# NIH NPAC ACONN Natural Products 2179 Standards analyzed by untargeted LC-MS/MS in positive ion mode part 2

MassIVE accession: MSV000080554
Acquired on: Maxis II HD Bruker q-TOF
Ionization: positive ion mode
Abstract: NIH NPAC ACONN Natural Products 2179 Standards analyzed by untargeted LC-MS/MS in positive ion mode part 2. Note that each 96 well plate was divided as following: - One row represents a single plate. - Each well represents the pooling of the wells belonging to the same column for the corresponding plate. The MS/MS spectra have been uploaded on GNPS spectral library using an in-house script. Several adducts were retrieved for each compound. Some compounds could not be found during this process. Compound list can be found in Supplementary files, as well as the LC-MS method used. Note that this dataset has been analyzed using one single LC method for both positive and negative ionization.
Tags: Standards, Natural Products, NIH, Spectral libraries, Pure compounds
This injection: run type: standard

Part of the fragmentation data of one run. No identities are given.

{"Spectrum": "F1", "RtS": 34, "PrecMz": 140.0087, "mz_values": [78.990,79.007,80.992,97.007,99.002,109.013,117.013,119.016,124.965,140.012], "intensity_values": [209,139,176,1000,593,134,118,158,323,96]}

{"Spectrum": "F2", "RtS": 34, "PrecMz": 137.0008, "mz_values": [77.986,86.003,86.992,87.994,95.010,95.998,97.005,104.014,116.006,125.012], "intensity_values": [285,114,832,71,1000,947,153,526,251,116]}

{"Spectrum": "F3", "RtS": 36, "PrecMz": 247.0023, "mz_values": [125.001,140.997,143.012,143.982,153.895,159.007,168.990,171.905,186.927,187.001], "intensity_values": [130,166,358,197,114,1000,252,173,211,498]}

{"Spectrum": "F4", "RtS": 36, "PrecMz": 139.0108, "mz_values": [78.997,79.019,88.991,97.007,99.007,108.991,109.011,118.019,122.968,123.978], "intensity_values": [531,85,75,1000,100,59,67,100,71,81]}

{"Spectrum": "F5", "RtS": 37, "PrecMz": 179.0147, "mz_values": [97.006,101.003,119.011,124.966,134.954,140.010,142.974,143.013,159.007,174.987], "intensity_values": [96,926,96,84,79,602,359,85,1000,135]}

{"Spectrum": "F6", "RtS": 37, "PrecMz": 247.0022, "mz_values": [125.001,140.997,143.011,143.983,153.895,159.007,168.989,171.904,186.928,187.002], "intensity_values": [247,118,494,360,109,1000,192,154,318,655]}

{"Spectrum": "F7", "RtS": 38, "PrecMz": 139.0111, "mz_values": [78.997,79.022,88.990,96.007,97.008,104.960,109.016,118.018,120.992,122.970], "intensity_values": [361,113,48,45,1000,116,38,36,42,82]}

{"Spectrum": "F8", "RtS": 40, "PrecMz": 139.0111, "mz_values": [76.964,78.996,87.960,88.998,90.978,97.007,97.996,104.959,115.018,122.970], "intensity_values": [48,438,55,102,63,1000,58,172,48,187]}

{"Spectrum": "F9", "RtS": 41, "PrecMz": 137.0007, "mz_values": [77.988,86.003,86.993,87.991,95.009,95.999,97.006,104.015,105.002,116.008], "intensity_values": [330,357,662,91,1000,469,67,328,54,126]}

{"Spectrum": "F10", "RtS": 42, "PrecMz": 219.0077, "mz_values": [97.008,99.004,117.023,140.998,143.931,143.984,145.976,149.001,158.958,159.006], "intensity_values": [182,57,37,193,36,232,56,47,124,1000]}

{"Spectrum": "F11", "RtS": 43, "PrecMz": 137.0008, "mz_values": [77.987,78.990,86.004,86.994,87.999,95.008,95.998,104.015,116.005,125.011], "intensity_values": [159,57,234,401,76,1000,447,227,175,129]}

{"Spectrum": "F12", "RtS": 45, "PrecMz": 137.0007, "mz_values": [77.988,86.002,86.992,87.998,95.008,95.999,97.004,104.015,107.005,116.005], "intensity_values": [150,268,545,80,1000,480,92,300,110,118]}

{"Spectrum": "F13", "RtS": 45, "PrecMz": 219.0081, "mz_values": [97.008,110.007,110.987,125.973,140.997,143.930,143.983,158.955,159.007,200.996], "intensity_values": [36,38,53,44,114,77,398,91,1000,73]}

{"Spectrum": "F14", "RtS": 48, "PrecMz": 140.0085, "mz_values": [77.984,78.998,79.022,80.992,97.007,99.002,107.953,108.970,125.001,125.975], "intensity_values": [89,549,218,117,1000,432,104,84,101,144]}

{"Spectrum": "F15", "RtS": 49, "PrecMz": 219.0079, "mz_values": [80.990,97.007,99.004,115.020,140.997,143.933,143.984,158.001,158.953,159.008], "intensity_values": [81,128,99,49,155,206,571,47,105,1000]}

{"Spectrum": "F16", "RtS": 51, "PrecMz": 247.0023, "mz_values": [125.000,140.997,143.013,143.985,159.006,168.917,168.994,171.905,186.928,187.002], "intensity_values": [321,281,646,430,1000,281,323,361,533,790]}

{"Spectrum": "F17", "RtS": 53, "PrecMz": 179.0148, "mz_values": [97.007,97.996,101.003,108.010,140.011,142.977,143.983,152.967,159.006,174.987], "intensity_values": [115,169,713,80,828,452,170,92,1000,253]}

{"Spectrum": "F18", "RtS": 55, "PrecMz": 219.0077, "mz_values": [99.002,134.957,140.995,143.984,159.007,161.995,200.995,203.987,205.973,219.006], "intensity_values": [117,129,211,718,1000,88,166,73,73,91]}

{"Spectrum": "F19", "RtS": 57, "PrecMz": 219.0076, "mz_values": [78.996,97.007,99.003,110.944,125.972,140.996,143.984,158.952,159.008,219.009], "intensity_values": [107,66,59,63,49,204,370,146,1000,132]}

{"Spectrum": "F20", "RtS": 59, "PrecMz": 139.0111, "mz_values": [78.997,79.021,96.983,97.007,101.001,102.997,109.010,115.015,118.018,122.968], "intensity_values": [286,138,77,1000,61,79,89,94,148,101]}

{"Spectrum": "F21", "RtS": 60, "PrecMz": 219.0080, "mz_values": [97.007,99.003,108.990,140.995,143.927,143.982,145.979,157.012,158.953,159.007], "intensity_values": [65,66,66,132,116,259,81,71,117,1000]}

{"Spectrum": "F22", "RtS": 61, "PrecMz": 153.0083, "mz_values": [78.997,97.007,101.014,110.018,118.018,123.007,132.015,140.981,141.017,141.986], "intensity_values": [308,1000,391,234,379,465,232,452,306,216]}

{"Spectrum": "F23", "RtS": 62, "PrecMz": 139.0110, "mz_values": [78.996,79.021,88.034,88.993,97.008,104.962,118.016,122.968,127.001,139.009], "intensity_values": [230,96,52,82,1000,54,106,112,60,91]}

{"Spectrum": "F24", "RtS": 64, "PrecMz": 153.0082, "mz_values": [78.996,88.992,97.008,101.013,104.997,118.016,123.009,139.001,140.980,141.016], "intensity_values": [421,170,1000,192,283,225,174,272,487,177]}

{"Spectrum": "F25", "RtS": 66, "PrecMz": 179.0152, "mz_values": [96.003,101.003,110.010,124.960,140.009,142.975,143.984,152.967,159.007,174.979], "intensity_values": [113,915,120,109,618,804,105,95,1000,111]}

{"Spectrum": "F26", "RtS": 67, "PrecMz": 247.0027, "mz_values": [125.003,140.995,143.012,143.985,159.007,168.922,168.992,171.904,186.928,187.001], "intensity_values": [319,224,642,317,1000,101,488,461,508,687]}

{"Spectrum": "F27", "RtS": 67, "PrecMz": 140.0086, "mz_values": [78.997,80.024,80.992,88.992,97.007,99.004,106.969,110.011,122.968,124.965], "intensity_values": [107,68,337,184,1000,458,103,93,116,234]}

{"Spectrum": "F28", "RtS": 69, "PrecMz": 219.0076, "mz_values": [97.009,99.004,122.989,140.996,141.990,143.929,143.984,145.983,158.955,159.007], "intensity_values": [167,138,112,249,109,144,288,81,82,1000]}

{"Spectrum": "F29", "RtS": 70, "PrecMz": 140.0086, "mz_values": [80.991,92.989,97.008,99.005,104.959,106.009,106.967,109.964,118.998,124.966], "intensity_values": [157,93,1000,325,90,106,57,66,85,306]}

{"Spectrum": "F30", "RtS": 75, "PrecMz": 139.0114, "mz_values": [78.995,79.020,88.993,90.979,97.008,101.003,104.957,118.015,122.970,125.962], "intensity_values": [159,214,96,61,1000,64,111,119,112,81]}

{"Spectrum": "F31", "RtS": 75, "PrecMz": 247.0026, "mz_values": [125.002,140.996,143.013,143.984,153.895,159.008,168.991,171.906,186.928,187.001], "intensity_values": [361,313,385,273,215,1000,527,279,454,719]}

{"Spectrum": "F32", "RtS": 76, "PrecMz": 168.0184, "mz_values": [100.001,101.007,101.999,108.017,109.006,110.012,111.005,120.980,138.020,138.991], "intensity_values": [821,690,604,1000,625,271,359,168,429,143]}

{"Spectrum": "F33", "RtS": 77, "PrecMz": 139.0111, "mz_values": [78.995,79.023,88.010,88.991,97.007,104.960,107.905,109.011,122.968,125.951], "intensity_values": [275,116,49,80,1000,56,45,79,126,106]}

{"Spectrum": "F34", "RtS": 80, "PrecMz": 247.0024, "mz_values": [125.002,140.996,143.011,143.984,153.893,159.006,168.993,171.905,186.928,187.001], "intensity_values": [274,292,723,411,259,1000,241,242,454,894]}

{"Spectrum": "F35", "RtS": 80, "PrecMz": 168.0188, "mz_values": [92.990,100.001,101.000,101.999,102.995,108.017,109.012,109.998,111.006,138.019], "intensity_values": [165,439,221,631,229,1000,297,189,489,473]}

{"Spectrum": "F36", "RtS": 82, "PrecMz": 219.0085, "mz_values": [108.993,117.012,125.972,134.955,140.997,141.986,143.982,159.007,201.001,219.008], "intensity_values": [58,49,110,68,181,57,282,1000,80,160]}

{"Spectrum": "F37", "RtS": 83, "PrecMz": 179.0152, "mz_values": [97.006,99.004,101.003,134.955,140.012,141.010,142.976,143.985,159.007,174.989], "intensity_values": [125,89,1000,288,707,92,457,150,729,150]}

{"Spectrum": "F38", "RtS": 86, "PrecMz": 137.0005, "mz_values": [77.987,86.004,86.993,87.993,95.009,95.999,97.008,102.953,104.014,107.001], "intensity_values": [246,199,664,106,1000,747,156,76,637,71]}

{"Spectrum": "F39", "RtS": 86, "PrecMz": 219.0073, "mz_values": [71.930,97.007,99.000,125.973,140.997,143.985,144.983,150.003,152.966,159.008], "intensity_values": [52,52,75,59,94,376,41,38,121,1000]}

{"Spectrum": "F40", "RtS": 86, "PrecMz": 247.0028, "mz_values": [125.001,140.997,143.012,153.895,159.008,168.918,168.990,171.906,186.926,187.001], "intensity_values": [146,200,286,118,1000,142,265,284,591,576]}

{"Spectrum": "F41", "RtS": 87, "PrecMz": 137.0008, "mz_values": [76.997,77.987,78.993,86.006,86.993,95.008,95.997,104.016,116.007,120.963], "intensity_values": [113,276,70,130,774,1000,416,575,203,80]}

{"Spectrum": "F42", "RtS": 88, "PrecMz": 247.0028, "mz_values": [125.002,140.998,143.011,143.982,153.895,159.007,168.992,171.906,186.928,187.002], "intensity_values": [294,224,480,223,174,1000,171,287,299,560]}

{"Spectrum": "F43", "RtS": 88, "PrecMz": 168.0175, "mz_values": [91.986,100.002,100.998,101.998,102.995,108.018,109.007,111.002,138.019,138.992], "intensity_values": [316,880,312,681,319,870,908,416,1000,380]}

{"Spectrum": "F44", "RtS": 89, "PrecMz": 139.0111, "mz_values": [78.995,85.871,88.992,91.951,97.007,104.958,106.976,118.021,120.029,122.993], "intensity_values": [299,63,114,58,1000,105,63,81,84,77]}

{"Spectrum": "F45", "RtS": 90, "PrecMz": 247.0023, "mz_values": [125.003,140.998,143.012,143.983,159.007,168.991,171.905,186.928,187.002,189.915], "intensity_values": [149,121,283,185,1000,235,359,462,455,141]}

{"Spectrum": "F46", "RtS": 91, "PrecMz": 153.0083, "mz_values": [78.996,90.980,97.007,101.013,109.011,110.019,118.009,140.980,141.016,141.988], "intensity_values": [371,125,1000,231,150,192,124,277,491,144]}

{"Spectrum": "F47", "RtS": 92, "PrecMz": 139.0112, "mz_values": [78.997,79.020,93.996,97.007,99.003,115.021,117.001,118.014,122.970,123.978], "intensity_values": [331,102,54,1000,52,61,35,40,160,114]}

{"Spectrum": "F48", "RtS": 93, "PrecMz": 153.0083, "mz_values": [78.997,90.980,97.007,101.014,104.996,109.011,110.018,140.979,141.019,141.987], "intensity_values": [490,148,1000,270,291,229,290,312,244,153]}

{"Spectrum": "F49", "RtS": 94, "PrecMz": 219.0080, "mz_values": [97.006,99.010,122.986,125.974,140.996,143.984,145.981,158.953,159.008,200.998], "intensity_values": [61,57,64,68,76,402,88,168,1000,56]}

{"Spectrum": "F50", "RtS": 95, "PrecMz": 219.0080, "mz_values": [99.002,124.966,134.956,140.995,141.987,143.985,158.952,158.979,159.007,165.006], "intensity_values": [117,43,83,80,33,254,69,36,1000,42]}

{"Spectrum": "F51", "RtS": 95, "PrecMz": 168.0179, "mz_values": [91.986,100.001,101.003,101.999,102.970,108.018,109.005,110.007,117.022,138.019], "intensity_values": [184,677,267,365,244,1000,318,211,165,370]}

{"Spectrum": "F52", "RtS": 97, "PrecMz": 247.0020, "mz_values": [125.002,143.010,143.985,153.894,159.007,168.916,168.992,171.903,186.928,187.002], "intensity_values": [184,292,203,181,1000,217,258,249,495,562]}

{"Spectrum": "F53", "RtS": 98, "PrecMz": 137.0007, "mz_values": [77.987,78.998,83.867,86.003,86.992,88.986,95.008,95.998,104.015,116.007], "intensity_values": [157,83,91,264,749,167,907,1000,794,532]}

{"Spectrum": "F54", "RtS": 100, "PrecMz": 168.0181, "mz_values": [90.949,100.000,101.006,101.997,108.017,109.006,110.010,111.001,138.019,138.992], "intensity_values": [127,484,210,1000,955,426,239,253,213,117]}

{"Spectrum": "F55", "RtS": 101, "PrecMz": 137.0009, "mz_values": [76.999,77.988,86.002,86.992,87.996,95.009,95.998,99.005,104.015,116.006], "intensity_values": [92,89,324,589,77,1000,604,78,693,85]}

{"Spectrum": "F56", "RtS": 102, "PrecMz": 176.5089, "mz_values": [76.997,86.003,86.993,95.009,96.000,104.014,107.001,116.006,125.011,146.008], "intensity_values": [47,262,116,1000,105,435,43,302,167,163]}

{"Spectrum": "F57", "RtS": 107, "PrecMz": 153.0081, "mz_values": [78.996,97.008,101.014,104.994,109.010,110.020,118.017,140.978,141.015,141.988], "intensity_values": [316,1000,454,317,310,326,396,317,341,232]}

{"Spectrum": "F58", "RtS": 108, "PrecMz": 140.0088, "mz_values": [76.960,78.964,78.995,79.985,80.993,97.005,99.003,101.994,119.010,124.964], "intensity_values": [360,190,756,212,443,943,1000,356,177,336]}

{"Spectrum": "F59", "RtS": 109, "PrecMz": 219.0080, "mz_values": [99.003,110.988,125.971,140.994,143.930,143.983,157.011,159.007,200.999,219.010], "intensity_values": [54,40,71,128,103,331,67,1000,68,92]}

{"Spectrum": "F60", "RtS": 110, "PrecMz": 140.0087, "mz_values": [78.996,86.993,87.985,88.990,97.007,99.002,105.011,110.989,117.014,124.968], "intensity_values": [183,67,57,110,1000,431,113,76,123,235]}

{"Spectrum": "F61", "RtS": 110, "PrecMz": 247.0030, "mz_values": [140.994,143.013,143.983,153.895,159.008,168.919,168.992,171.904,186.929,187.002], "intensity_values": [222,848,392,279,1000,246,281,392,473,886]}

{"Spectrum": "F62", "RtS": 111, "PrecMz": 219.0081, "mz_values": [79.015,99.004,107.962,140.997,141.990,143.984,157.014,158.952,159.008,219.006], "intensity_values": [32,89,47,148,35,309,55,81,1000,31]}

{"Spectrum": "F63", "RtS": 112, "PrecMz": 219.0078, "mz_values": [97.010,98.998,122.984,125.971,134.959,140.997,143.982,158.954,159.009,219.010], "intensity_values": [145,162,98,108,113,206,777,228,1000,112]}

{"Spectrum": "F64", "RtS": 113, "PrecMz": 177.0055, "mz_values": [86.003,95.010,96.003,97.004,104.014,105.013,116.005,117.004,125.011,147.003], "intensity_values": [236,1000,306,144,483,120,248,254,131,116]}

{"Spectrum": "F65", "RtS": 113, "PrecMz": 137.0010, "mz_values": [76.996,77.988,86.004,86.992,87.928,95.009,95.998,104.014,108.005,116.008], "intensity_values": [81,430,308,609,77,1000,618,688,105,167]}

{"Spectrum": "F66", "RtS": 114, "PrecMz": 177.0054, "mz_values": [86.004,86.994,95.009,96.007,97.005,104.014,105.012,116.006,117.002,125.010], "intensity_values": [181,92,1000,287,152,509,124,196,156,167]}

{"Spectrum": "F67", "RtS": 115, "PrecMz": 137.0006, "mz_values": [77.988,78.011,86.001,86.992,92.092,95.009,95.999,97.003,104.013,116.006], "intensity_values": [146,72,131,739,71,1000,720,243,384,147]}

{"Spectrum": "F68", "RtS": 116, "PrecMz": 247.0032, "mz_values": [90.904,125.002,143.012,143.982,159.007,168.917,168.991,171.904,186.927,187.001], "intensity_values": [145,274,394,378,1000,301,142,419,476,614]}

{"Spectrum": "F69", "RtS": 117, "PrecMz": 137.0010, "mz_values": [77.988,86.002,86.993,87.994,95.009,95.998,96.999,104.014,107.992,116.007], "intensity_values": [192,383,764,133,746,1000,131,467,70,79]}

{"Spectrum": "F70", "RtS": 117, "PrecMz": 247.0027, "mz_values": [125.001,143.012,143.983,159.006,168.917,168.991,171.904,186.928,187.000,189.915], "intensity_values": [302,462,570,1000,334,403,463,654,613,232]}

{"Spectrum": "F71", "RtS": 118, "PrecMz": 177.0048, "mz_values": [86.003,86.995,95.009,96.005,104.014,105.011,116.006,117.003,118.000,147.006], "intensity_values": [404,231,1000,337,801,198,250,192,163,184]}

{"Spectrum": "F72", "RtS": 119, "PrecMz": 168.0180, "mz_values": [92.992,100.001,101.004,102.000,108.018,109.005,110.010,111.005,120.979,138.020], "intensity_values": [273,1000,299,722,676,438,209,445,230,537]}

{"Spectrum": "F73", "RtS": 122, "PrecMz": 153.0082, "mz_values": [78.997,97.007,101.015,110.019,118.017,122.970,138.999,140.979,141.016,141.985], "intensity_values": [237,1000,304,241,229,156,224,156,336,164]}

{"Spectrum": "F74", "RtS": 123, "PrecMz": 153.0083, "mz_values": [78.997,97.009,110.017,118.015,123.009,127.000,139.000,140.979,141.016,141.988], "intensity_values": [521,851,308,331,1000,320,307,548,625,415]}

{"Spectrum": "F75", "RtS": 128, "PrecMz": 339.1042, "mz_values": [91.056,109.030,119.050,119.966,125.113,133.098,147.044,148.046,279.036,279.086], "intensity_values": [171,27,327,40,25,25,1000,164,35,38]}

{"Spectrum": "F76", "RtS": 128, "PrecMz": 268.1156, "mz_values": [79.022,81.069,91.052,103.053,121.065,138.095,147.921,185.080,222.110,233.158], "intensity_values": [187,161,211,235,1000,487,154,189,258,146]}

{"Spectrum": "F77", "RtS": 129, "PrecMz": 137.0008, "mz_values": [77.986,79.021,86.004,86.992,95.009,95.999,97.006,104.014,116.004,125.010], "intensity_values": [168,63,281,841,898,1000,142,417,211,175]}

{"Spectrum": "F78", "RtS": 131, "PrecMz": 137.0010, "mz_values": [77.987,86.002,86.992,95.009,95.998,97.003,104.014,106.999,116.006,125.013], "intensity_values": [242,162,531,1000,647,143,512,78,99,74]}

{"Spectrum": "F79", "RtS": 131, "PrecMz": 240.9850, "mz_values": [84.959,95.091,102.969,120.980,144.000,162.975,171.000,180.985,182.002,198.993], "intensity_values": [1000,75,388,88,78,526,92,523,109,256]}

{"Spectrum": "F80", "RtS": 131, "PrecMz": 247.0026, "mz_values": [125.000,143.012,143.983,153.894,159.006,168.917,168.990,171.904,186.928,187.003], "intensity_values": [225,462,189,293,1000,246,349,425,628,652]}

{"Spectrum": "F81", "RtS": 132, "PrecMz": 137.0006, "mz_values": [76.998,77.987,86.004,86.993,95.009,95.998,99.006,103.996,104.015,116.005], "intensity_values": [93,202,300,1000,858,951,88,120,613,323]}

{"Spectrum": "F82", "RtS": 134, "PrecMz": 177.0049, "mz_values": [86.003,86.995,95.009,96.006,104.014,105.012,116.006,117.004,125.011,126.008], "intensity_values": [282,199,1000,323,537,141,266,162,159,115]}

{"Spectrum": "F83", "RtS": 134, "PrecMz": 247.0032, "mz_values": [140.995,143.012,143.984,153.892,159.007,168.918,168.992,171.905,186.926,187.003], "intensity_values": [260,436,493,175,1000,181,320,461,430,500]}

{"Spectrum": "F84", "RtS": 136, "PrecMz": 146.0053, "mz_values": [70.957,77.988,86.994,90.948,91.949,95.009,95.997,108.957,116.909,134.919], "intensity_values": [341,355,656,1000,316,388,457,895,456,880]}

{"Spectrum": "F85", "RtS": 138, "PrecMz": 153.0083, "mz_values": [78.997,97.008,101.013,104.994,108.990,110.019,118.016,123.008,140.977,141.016], "intensity_values": [259,1000,195,214,129,149,151,117,122,220]}

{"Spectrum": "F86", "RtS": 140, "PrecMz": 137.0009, "mz_values": [76.998,77.988,86.004,86.993,95.009,95.998,97.008,99.003,104.013,116.007], "intensity_values": [55,260,342,1000,785,712,59,50,448,91]}

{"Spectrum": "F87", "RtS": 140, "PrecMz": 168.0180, "mz_values": [91.986,100.001,101.003,101.999,108.017,109.005,111.004,120.980,138.018,138.991], "intensity_values": [183,1000,356,728,941,360,186,195,513,282]}

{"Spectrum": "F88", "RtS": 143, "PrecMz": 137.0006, "mz_values": [77.987,86.002,86.993,94.971,95.009,95.998,97.007,104.015,116.007,125.010], "intensity_values": [248,183,551,56,783,1000,91,497,219,48]}

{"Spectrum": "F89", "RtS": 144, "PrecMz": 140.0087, "mz_values": [78.995,80.992,97.008,99.005,110.011,110.990,117.013,124.964,125.003,125.976], "intensity_values": [522,178,1000,509,155,113,351,179,213,183]}

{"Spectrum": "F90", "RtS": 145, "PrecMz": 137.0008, "mz_values": [74.014,77.987,86.004,86.994,95.009,95.999,104.014,105.011,116.007,125.012], "intensity_values": [111,202,260,894,1000,730,422,128,212,184]}

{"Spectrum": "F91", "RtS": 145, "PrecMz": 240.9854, "mz_values": [79.019,84.960,102.970,120.980,130.066,138.988,152.992,162.973,180.987,198.998], "intensity_values": [117,1000,116,243,128,149,122,410,433,276]}

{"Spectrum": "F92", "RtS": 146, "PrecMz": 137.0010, "mz_values": [76.997,77.988,86.003,86.993,87.930,95.010,95.999,104.015,116.005,118.947], "intensity_values": [67,222,232,538,61,887,1000,469,104,69]}

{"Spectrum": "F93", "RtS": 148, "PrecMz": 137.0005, "mz_values": [77.985,86.002,86.993,95.009,95.999,97.003,104.015,107.001,116.007,125.012], "intensity_values": [186,319,557,1000,832,153,317,93,222,115]}

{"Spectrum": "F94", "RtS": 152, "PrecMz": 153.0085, "mz_values": [78.996,97.007,104.996,109.011,118.016,122.969,123.008,140.980,141.018,141.986], "intensity_values": [394,1000,230,308,338,109,252,196,282,102]}

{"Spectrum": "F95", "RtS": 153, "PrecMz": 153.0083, "mz_values": [78.997,79.021,97.007,104.993,108.989,109.010,118.013,123.007,140.979,141.017], "intensity_values": [425,150,1000,155,182,266,177,179,221,333]}

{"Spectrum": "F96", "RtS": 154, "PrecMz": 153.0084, "mz_values": [78.996,97.007,101.013,108.992,118.015,123.009,139.003,140.979,141.014,141.987], "intensity_values": [449,1000,205,122,156,283,147,443,293,262]}

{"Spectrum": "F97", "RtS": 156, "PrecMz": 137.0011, "mz_values": [77.987,86.003,86.994,87.996,95.010,95.999,104.014,116.005,118.949,125.009], "intensity_values": [429,352,926,113,1000,924,520,311,108,82]}

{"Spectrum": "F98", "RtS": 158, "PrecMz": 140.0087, "mz_values": [78.995,79.012,97.007,99.004,106.958,109.975,110.008,117.011,120.990,124.967], "intensity_values": [506,175,1000,578,195,167,609,374,159,613]}

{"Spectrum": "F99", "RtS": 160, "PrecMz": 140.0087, "mz_values": [78.995,90.990,97.007,99.003,101.994,115.017,117.012,122.951,123.982,131.994], "intensity_values": [284,78,1000,717,77,151,164,63,92,60]}

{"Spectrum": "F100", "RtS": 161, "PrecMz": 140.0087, "mz_values": [78.998,97.007,98.004,99.003,104.968,108.984,119.000,124.965,129.966,131.997], "intensity_values": [679,1000,180,680,172,113,126,510,91,142]}

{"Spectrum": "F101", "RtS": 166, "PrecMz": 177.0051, "mz_values": [86.003,95.009,96.006,104.015,105.012,116.006,117.003,125.012,126.009,147.006], "intensity_values": [269,1000,256,484,151,319,179,173,138,121]}

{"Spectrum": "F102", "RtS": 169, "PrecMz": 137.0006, "mz_values": [77.986,86.003,86.993,95.009,95.999,97.002,99.006,104.014,116.005,125.011], "intensity_values": [439,472,591,1000,974,181,108,725,220,160]}

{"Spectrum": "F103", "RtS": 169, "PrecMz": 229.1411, "mz_values": [79.055,81.068,91.055,105.069,123.117,147.118,165.128,175.116,193.124,229.141], "intensity_values": [503,666,1000,607,367,964,534,560,483,577]}

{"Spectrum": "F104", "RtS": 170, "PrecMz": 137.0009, "mz_values": [76.997,77.987,86.003,86.993,95.009,95.999,102.952,104.012,116.005,125.012], "intensity_values": [87,402,156,1000,860,856,82,329,222,89]}

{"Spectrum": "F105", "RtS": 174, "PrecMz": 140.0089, "mz_values": [78.955,78.997,80.994,97.006,99.001,106.954,108.973,124.963,125.985,127.949], "intensity_values": [202,391,496,1000,848,261,248,280,251,180]}

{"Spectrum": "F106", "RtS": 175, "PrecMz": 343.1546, "mz_values": [79.020,117.070,131.085,142.950,145.102,146.104,173.130,183.122,202.030,219.141], "intensity_values": [1000,165,486,371,903,179,672,167,246,306]}

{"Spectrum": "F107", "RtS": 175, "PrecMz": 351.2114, "mz_values": [79.020,141.003,159.009,204.113,213.055,213.944,219.099,276.038,291.065,339.977], "intensity_values": [295,316,1000,211,235,211,226,408,815,219]}

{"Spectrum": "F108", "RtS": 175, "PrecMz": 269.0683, "mz_values": [79.023,86.004,105.045,107.072,116.009,134.980,157.102,223.064,243.065,245.087], "intensity_values": [355,1000,680,457,898,387,399,354,417,485]}

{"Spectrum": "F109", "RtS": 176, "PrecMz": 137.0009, "mz_values": [77.989,86.002,86.993,95.009,95.968,95.998,99.006,104.015,116.006,116.996], "intensity_values": [279,288,668,1000,63,640,61,463,130,82]}

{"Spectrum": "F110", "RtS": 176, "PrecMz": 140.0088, "mz_values": [77.019,78.988,80.992,97.007,99.004,101.000,104.997,119.016,120.987,125.977], "intensity_values": [101,101,197,1000,577,137,102,330,137,119]}

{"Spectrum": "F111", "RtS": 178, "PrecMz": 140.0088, "mz_values": [78.984,79.015,80.993,87.960,97.007,99.003,103.001,119.012,122.974,124.967], "intensity_values": [95,77,75,91,1000,634,108,110,78,327]}

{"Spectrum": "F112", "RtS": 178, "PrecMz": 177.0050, "mz_values": [86.003,86.997,95.009,96.005,97.003,104.014,105.012,116.006,117.004,125.008], "intensity_values": [238,120,1000,238,93,586,149,311,125,115]}

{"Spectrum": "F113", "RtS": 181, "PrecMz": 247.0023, "mz_values": [125.002,143.013,143.985,153.895,159.007,168.919,168.992,171.905,186.927,187.003], "intensity_values": [328,490,290,347,1000,223,352,560,627,550]}

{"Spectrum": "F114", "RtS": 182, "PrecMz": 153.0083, "mz_values": [74.931,78.997,79.025,88.987,97.007,104.993,140.977,141.015,141.985,150.964], "intensity_values": [96,356,135,103,1000,194,128,199,242,143]}

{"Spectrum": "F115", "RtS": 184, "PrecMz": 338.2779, "mz_values": [97.076,116.071,125.107,142.086,153.125,154.134,166.133,226.155,227.158,338.282], "intensity_values": [23,104,83,111,26,80,70,400,33,1000]}

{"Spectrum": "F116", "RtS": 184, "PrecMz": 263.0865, "mz_values": [117.017,131.085,134.979,138.019,138.043,152.990,170.997,185.074,215.075,216.030], "intensity_values": [357,395,946,362,467,1000,414,339,483,467]}

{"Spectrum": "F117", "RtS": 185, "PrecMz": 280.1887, "mz_values": [91.054,105.047,105.072,119.085,152.991,159.007,161.095,162.093,174.089,248.164], "intensity_values": [306,293,258,411,229,255,282,278,258,1000]}

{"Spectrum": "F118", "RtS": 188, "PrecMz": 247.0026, "mz_values": [125.001,143.012,143.984,153.893,159.007,168.918,168.992,171.905,186.928,187.002], "intensity_values": [199,332,611,188,1000,214,255,451,377,590]}
